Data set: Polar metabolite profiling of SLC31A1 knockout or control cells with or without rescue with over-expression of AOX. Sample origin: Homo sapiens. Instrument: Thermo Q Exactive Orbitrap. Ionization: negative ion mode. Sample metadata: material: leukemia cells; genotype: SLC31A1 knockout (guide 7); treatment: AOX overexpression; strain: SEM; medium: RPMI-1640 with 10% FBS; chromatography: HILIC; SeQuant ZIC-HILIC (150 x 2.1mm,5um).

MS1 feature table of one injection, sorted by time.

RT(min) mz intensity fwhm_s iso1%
14.11 195.087 2.8e5 26 -
14.11 254.982 1.8e5 14 -
14.11 178.060 1.3e5 26 -
14.11 205.095 7.5e4 25 -
14.13 183.113 7.3e5 23 -
14.13 138.094 1.4e5 23 -
14.16 214.000 3.8e5 107 9
14.16 174.108 1.6e5 23 -
14.16 235.079 8.3e4 29 -
14.16 369.199 8.2e4 17 -
14.18 395.969 6.6e5 3 -
14.18 396.961 3.7e5 3 17
14.18 257.982 2.1e5 3 -
14.18 405.068 8.6e4 20 27
14.39 194.906 3.0e5 96 -
14.39 417.068 1.4e5 101 -
14.41 198.955 1.2e5 282 -
14.44 507.063 1.1e5 31 24
14.49 89.024 8.0e5 11 -
14.51 373.042 1.1e5 14 13
14.52 257.982 7.6e4 4 -
14.56 384.004 8.2e4 12 -
14.57 237.125 1.1e5 347 -
14.65 127.004 4.6e5 6 -
14.67 168.984 9.3e4 23 -
14.69 257.982 8.3e4 3 -
14.70 378.989 8.5e4 19 16
14.74 366.971 9.5e4 25 -
14.75 89.024 7.8e5 23 4
14.75 127.004 5.0e5 26 -
14.75 322.981 1.0e5 24 -
14.75 444.948 1.0e5 20 22
14.80 275.041 1.3e5 15 15
14.82 238.892 7.7e4 19 -
14.88 213.982 5.0e5 28 -
14.88 257.982 2.1e5 3 -
14.98 503.049 1.1e5 11 22
15.01 382.966 8.7e4 26 25
15.11 141.002 1.5e5 19 -
15.11 228.999 1.4e5 12 -
15.16 479.069 1.2e5 36 22
15.16 128.035 8.8e5 34 -
15.16 335.008 1.1e5 21 11
15.22 88.004 2.6e5 54 -
15.42 258.921 1.9e5 219 -
15.53 89.025 7.3e5 43 -
15.53 406.903 1.6e5 140 -
15.55 363.978 1.9e5 19 -
15.55 128.035 8.8e5 6 -
15.60 135.945 8.8e4 271 -
15.63 166.055 1.0e5 341 -
15.73 80.965 6.3e5 16 -
15.79 173.958 7.5e4 168 -
15.81 381.989 8.6e4 16 -
15.94 129.020 9.0e5 11 -
15.94 128.035 7.5e5 9 -
15.97 533.060 8.3e4 19 25
15.99 75.009 3.6e5 19 -
16.06 298.914 7.9e4 181 -
16.07 129.020 8.4e5 11 -
16.10 128.035 7.6e5 6 -
16.10 154.948 2.8e5 217 -
16.17 75.009 3.5e5 19 -
16.25 128.035 8.4e5 14 -
16.25 89.025 6.8e5 12 -
16.25 127.004 4.2e5 23 -
16.33 129.020 8.3e5 20 -
16.41 88.004 2.6e5 14 -
16.41 357.011 8.2e4 16 15
16.46 328.926 2.0e5 153 -
16.51 172.958 7.1e5 225 -
16.54 232.925 1.1e5 134 -
16.59 129.020 8.4e5 19 -
16.59 128.035 8.4e5 22 -
16.59 91.022 4.3e5 19 -
16.59 96.970 3.5e5 73 -
16.77 128.035 8.0e5 9 -
16.77 91.022 4.4e5 11 -
16.77 127.004 3.8e5 6 -
16.77 88.004 2.8e5 50 -
16.80 110.025 2.4e5 62 -
16.82 250.948 1.5e5 149 -
16.87 96.978 1.1e5 57 -
16.98 128.035 8.8e5 9 -
16.98 129.020 8.5e5 17 -
16.98 89.025 6.6e5 14 -
17.05 314.887 9.3e4 138 -
17.05 127.004 4.0e5 16 -
17.16 89.025 6.4e5 6 -
17.18 91.022 4.7e5 26 -
17.18 99.009 4.2e5 20 5
17.21 129.019 7.7e5 33 -
17.21 172.971 1.3e5 137 -
17.24 154.960 1.1e5 131 -
17.26 365.994 1.1e5 26 -
17.29 145.014 7.1e5 28 -
17.29 75.009 3.2e5 6 -
17.29 254.919 9.6e4 91 -
17.34 91.022 4.1e5 5 -
17.37 204.914 8.9e4 64 -
